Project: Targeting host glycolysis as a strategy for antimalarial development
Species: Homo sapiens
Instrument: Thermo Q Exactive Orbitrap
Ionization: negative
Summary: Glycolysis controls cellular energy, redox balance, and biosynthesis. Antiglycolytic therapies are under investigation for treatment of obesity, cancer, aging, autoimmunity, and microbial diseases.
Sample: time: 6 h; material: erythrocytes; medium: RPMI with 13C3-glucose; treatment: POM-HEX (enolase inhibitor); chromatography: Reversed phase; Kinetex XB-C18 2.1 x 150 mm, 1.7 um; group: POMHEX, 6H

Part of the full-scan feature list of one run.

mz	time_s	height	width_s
313.160	73	2.5e5	3
132.011	73	2.4e5	3
444.912	73	2.3e5	8
310.150	73	2.1e5	3
442.915	73	2.1e5	9
277.051	73	2.0e5	3
353.008	73	1.8e5	13
214.048	73	1.7e5	3
426.940	73	1.7e5	8
428.938	73	1.7e5	10
502.870	73	1.4e5	8
518.844	73	1.4e5	9
226.995	73	1.3e5	2
119.945	73	1.3e5	4
355.005	73	1.2e5	13
460.886	73	1.1e5	9
134.046	73	1.1e5	4
446.909	73	1.0e5	9
89.020	73	9.1e4	11
500.873	73	8.3e4	8
268.800	73	8.2e4	7
220.046	73	7.8e4	9
390.655	73	7.7e4	7
576.803	73	7.5e4	9
372.976	73	7.4e4	11
434.636	73	7.4e4	7
486.896	73	7.3e4	7
220.047	73	7.2e4	10
504.868	73	7.1e4	11
578.800	73	6.6e4	7
288.769	73	6.0e4	7
484.899	73	5.7e4	7
154.879	73	5.6e4	9
208.061	73	5.2e4	3
165.039	73	5.0e4	10
121.942	73	4.9e4	3
308.819	73	4.7e4	10
162.055	73	4.7e4	8
562.826	73	4.5e4	9
181.037	73	4.0e4	7
130.086	74	9.1e6	3
60.015	74	4.4e6	19
94.923	74	3.9e6	10
221.121	74	1.9e6	7
61.016	74	1.1e6	20
239.077	74	9.9e5	8
154.061	74	8.0e5	7
188.045	74	7.4e5	3
410.221	74	6.7e5	3
96.920	74	6.0e5	10
212.090	74	4.9e5	4
374.244	74	4.0e5	5
300.748	74	3.6e5	8
204.019	74	3.3e5	3
112.894	74	2.8e5	9
302.746	74	2.4e5	7
228.064	74	2.4e5	3
166.859	74	2.4e5	10
190.042	74	2.3e5	3
353.048	74	2.3e5	5
284.774	74	2.2e5	9
150.885	74	2.0e5	9
434.265	74	2.0e5	5
152.882	74	1.9e5	9
298.751	74	1.9e5	8
207.105	74	1.8e5	6
314.725	74	1.7e5	7
420.250	74	1.7e5	3
286.772	74	1.6e5	7
299.098	74	1.6e5	5
184.830	74	1.6e5	9
224.818	74	1.6e5	7
258.764	74	1.4e5	7
282.777	74	1.3e5	8
228.813	74	1.2e5	7
206.016	74	1.1e5	3
332.696	74	1.1e5	6
304.743	74	9.9e4	8
256.766	74	9.6e4	7
166.050	74	9.3e4	3
260.761	74	8.9e4	7
358.707	74	8.7e4	7
516.847	74	8.6e4	7
376.678	74	8.5e4	7
334.694	74	8.4e4	7
320.717	74	8.4e4	7
210.841	74	7.8e4	9
142.997	74	7.6e4	3
450.610	74	7.4e4	7
186.828	74	7.0e4	7
170.853	74	6.8e4	9
340.767	74	6.3e4	6
448.613	74	5.8e4	7
334.822	74	5.7e4	5
330.699	74	5.3e4	7
282.808	74	5.3e4	7
174.930	74	5.0e4	9
208.844	74	5.0e4	9
322.796	74	4.7e4	9
310.777	74	4.6e4	5
488.893	74	4.1e4	9
212.839	74	4.1e4	7
412.964	74	3.8e4	9
92.926	74	4.6e6	3
131.081	74	4.5e5	19
182.833	74	1.7e5	8
136.039	74	1.3e5	18
145.097	74	9.7e4	21
285.083	74	8.0e4	3
212.020	74	6.5e4	8
189.040	74	6.3e4	16
508.569	74	5.6e4	7
290.861	74	3.9e4	14
96.968	75	2.7e6	16
115.919	75	8.4e5	7
130.943	75	2.3e5	6
170.901	75	2.2e5	10
156.924	75	1.1e5	9
116.919	75	9.7e4	5
100.932	75	6.3e4	5
378.723	75	4.9e4	6
526.540	75	4.2e4	5
154.927	76	2.8e5	11
158.938	76	2.0e5	6
163.839	76	2.0e5	7
132.885	76	1.4e5	7
374.681	76	9.0e4	7
172.898	76	8.3e4	8
164.838	76	7.2e4	5
167.833	76	6.0e4	5
266.803	76	5.3e4	8
113.925	76	4.8e4	6
466.584	76	4.5e4	5
401.990	76	4.3e4	11
212.886	76	4.3e4	5
160.841	76	4.1e4	4
134.893	76	2.1e6	5
136.890	76	6.6e5	5
128.891	76	3.2e5	7
135.893	76	2.6e5	4
165.836	76	1.9e5	7
162.964	76	1.5e5	9
132.899	76	1.2e5	4
197.807	76	1.0e5	4
373.024	76	9.4e4	15
137.890	76	9.2e4	4
162.841	76	7.1e4	5
430.935	76	6.4e4	10
138.919	76	5.9e4	7
146.970	76	5.2e4	6
574.806	76	4.4e4	7
270.798	76	4.1e4	7
195.810	77	7.5e4	5
172.993	77	6.9e4	10
258.984	77	6.4e4	11
228.860	77	6.1e4	7
164.961	77	5.4e4	9
99.924	77	4.3e4	5
176.980	78	4.9e5	10
152.935	78	3.8e5	7
164.070	78	1.9e5	11
357.050	78	8.6e4	15
199.804	78	7.1e4	4
110.924	78	6.7e4	7
430.982	78	5.5e4	12
331.014	78	5.0e4	7
140.917	78	4.4e4	7
182.946	78	4.4e4	5
244.968	78	3.2e4	5
203.022	78	1.9e5	5
269.012	78	7.4e4	14
156.930	78	6.6e4	8
161.011	78	5.2e4	9
112.921	78	4.7e4	4
272.098	81	6.0e5	4
269.087	81	4.5e5	4
201.037	81	1.0e5	3
141.021	81	7.9e4	13
275.108	81	7.4e4	3
141.010	81	6.6e4	15
141.020	81	6.2e4	14
183.068	81	4.5e4	10
200.972	81	3.9e4	7
174.036	81	3.7e4	5
174.001	81	3.6e4	12
356.908	81	3.3e4	5
152.011	81	3.3e4	6
387.082	81	3.0e4	7
321.090	81	2.9e4	5
113.023	82	2.7e5	9
349.105	82	8.2e4	4
306.853	82	2.5e4	4
396.887	82	2.5e4	5
262.059	82	1.9e5	5
259.049	82	1.8e5	6
190.998	82	3.9e4	3
274.887	82	3.8e4	10
188.020	82	3.0e4	5
412.900	82	3.0e4	5
118.978	82	2.8e4	14
337.054	82	2.6e4	5
380.952	82	2.4e4	3
136.943	83	1.2e5	7
152.917	83	5.9e4	8
213.048	83	5.8e4	7
115.030	83	4.9e4	6
499.074	83	4.9e4	5
515.048	83	4.4e4	6
162.048	83	4.4e4	10
192.957	83	4.2e4	18
138.940	83	4.2e4	6
396.926	83	3.9e4	6
339.066	83	3.6e4	5
475.030	83	3.3e4	5
206.001	83	3.2e4	4
73.019	83	3.0e4	8
141.023	83	2.9e4	5
194.988	83	2.8e4	5
387.026	83	2.7e4	3
156.996	83	2.7e4	5
321.080	83	2.6e4	3
476.932	83	2.6e4	3
200.053	83	2.4e4	3
174.029	83	2.4e4	3
259.073	84	7.3e4	8
404.958	84	3.6e4	5
492.906	84	3.0e4	5
355.040	84	2.5e4	3
305.023	84	1.5e5	7
403.000	84	8.2e4	7
141.011	84	5.4e4	4
275.047	84	4.7e4	10
133.040	84	3.7e4	8
388.984	84	3.3e4	7
186.037	84	2.9e4	5
240.952	84	2.5e4	5
83.012	84	2.3e4	8
156.989	85	4.6e6	18
158.988	85	3.6e5	18
160.988	85	1.9e5	6
188.045	85	1.8e5	4
104.033	85	1.5e5	12
418.974	85	1.3e5	6
313.160	85	1.1e5	4
176.962	85	1.1e5	7
434.266	85	1.1e5	5
204.019	85	1.0e5	5
434.947	85	8.0e4	6
298.931	85	7.5e4	5
146.972	85	7.2e4	6
352.944	85	6.7e4	7
262.069	85	6.7e4	4
213.085	85	6.7e4	8
141.010	85	6.6e4	11
196.982	85	6.4e4	5
230.046	85	6.3e4	6
190.042	85	5.8e4	4
278.986	85	5.8e4	3
376.963	85	4.8e4	4
365.031	85	4.8e4	9
478.982	85	4.5e4	5
236.065	85	4.3e4	3
280.042	85	3.8e4	8
224.023	85	3.2e4	5
277.033	85	3.0e4	5
420.931	85	2.8e4	3
473.307	85	2.8e4	5
162.055	85	2.7e4	6
253.999	85	2.6e4	3
180.065	86	8.0e5	5
212.090	86	7.7e5	4
228.064	86	4.0e5	4
178.971	86	2.9e5	8
283.028	86	2.8e5	9
99.005	86	2.4e5	7
148.042	86	2.3e5	7
198.074	86	2.1e5	4
374.244	86	1.8e5	5
299.002	86	1.3e5	9
214.048	86	1.1e5	4
114.979	86	1.1e5	8
310.150	86	1.1e5	4
381.006	86	8.8e4	7
314.905	86	8.2e4	5
278.043	86	7.7e4	4
181.008	86	7.2e4	4
180.960	86	5.6e4	11
158.969	86	5.5e4	5
166.050	86	5.5e4	8
164.956	86	5.2e4	19
178.050	86	5.2e4	5
294.960	86	5.0e4	3
420.250	86	4.6e4	5
454.238	86	4.3e4	3
310.067	86	4.3e4	3
396.980	86	4.2e4	7
218.022	86	3.9e4	4
463.008	86	3.8e4	6
246.020	86	3.6e4	4
180.930	86	3.5e4	6
229.059	86	3.5e4	6
162.946	86	3.5e4	6
206.016	86	3.4e4	4
84.989	86	3.1e4	7
202.047	86	3.0e4	2
284.987	86	2.6e4	8
134.060	86	2.6e4	3
299.137	86	2.5e4	4
128.994	86	2.4e4	3
241.002	86	2.4e4	3
553.662	86	1.9e4	4
163.039	86	1.5e4	4
130.086	86	7.2e6	6
273.101	86	3.6e4	4
248.036	86	2.6e4	5
314.980	86	1.7e4	9
78.957	87	7.5e5	18
194.946	87	1.7e5	9
216.928	87	7.4e4	7
250.046	87	6.1e4	4
266.020	87	5.4e4	4
260.963	87	4.8e4	6
349.046	87	3.4e4	17
113.925	87	3.0e4	3
248.054	87	2.8e4	5
373.209	87	2.6e4	3
118.979	87	2.5e4	3
354.101	87	2.2e4	4
198.917	87	2.1e4	5
370.076	87	2.0e4	3
332.952	87	1.4e4	7
201.024	88	3.7e6	7
96.968	88	3.2e6	9
187.009	88	5.9e5	17
159.014	88	3.2e5	7
178.959	88	1.7e5	6
238.981	88	9.4e4	7
189.006	88	8.5e4	6
232.902	88	6.4e4	7
276.936	88	5.8e4	6
236.992	88	5.8e4	9
188.009	88	5.8e4	18
176.935	88	5.1e4	10
347.039	88	4.9e4	16
211.928	88	4.8e4	17
343.037	88	4.7e4	5
170.079	88	4.1e4	5
214.918	88	3.8e4	9
144.998	88	3.8e4	7
259.022	88	3.7e4	34
160.934	88	3.7e4	11
258.083	88	3.6e4	4
154.914	88	3.5e4	9
206.981	88	3.1e4	7
157.034	88	3.1e4	5
305.068	88	2.5e4	7
241.017	88	2.4e4	7
274.096	88	2.4e4	3
301.026	88	2.3e4	4
164.943	88	2.3e4	5
180.956	88	2.2e4	4
118.950	88	2.1e4	23
303.111	88	2.0e4	3
252.892	88	1.7e4	3
261.038	88	1.4e4	30
246.947	88	1.4e4	3
213.925	88	1.4e4	4
85.039	89	7.2e4	25
117.003	89	3.3e4	12
98.972	89	2.6e4	10
150.888	89	2.2e4	9
159.938	89	2.2e4	13
220.970	89	1.8e4	4
224.965	89	1.7e4	4
94.979	89	2.7e6	5
174.946	89	2.0e4	26
262.032	89	1.7e4	18
292.914	89	1.5e4	7
116.958	89	1.3e4	35
258.953	90	1.5e4	6
60.017	90	1.3e4	5
78.984	91	3.9e6	6
63.961	91	1.6e6	15
134.893	91	1.2e6	48
96.958	91	1.7e5	18
135.893	91	1.5e5	30
220.997	91	1.0e5	8
65.957	91	8.5e4	14
132.899	91	6.6e4	30
346.055	91	6.5e4	13
198.944	91	5.8e4	9
80.963	91	5.1e4	7
137.890	91	4.1e4	36
196.934	91	3.7e4	9
212.910	91	3.6e4	34
179.910	91	3.6e4	7
119.974	91	3.5e4	5
79.984	91	3.2e4	12
121.990	91	2.9e4	5
254.958	91	2.8e4	20
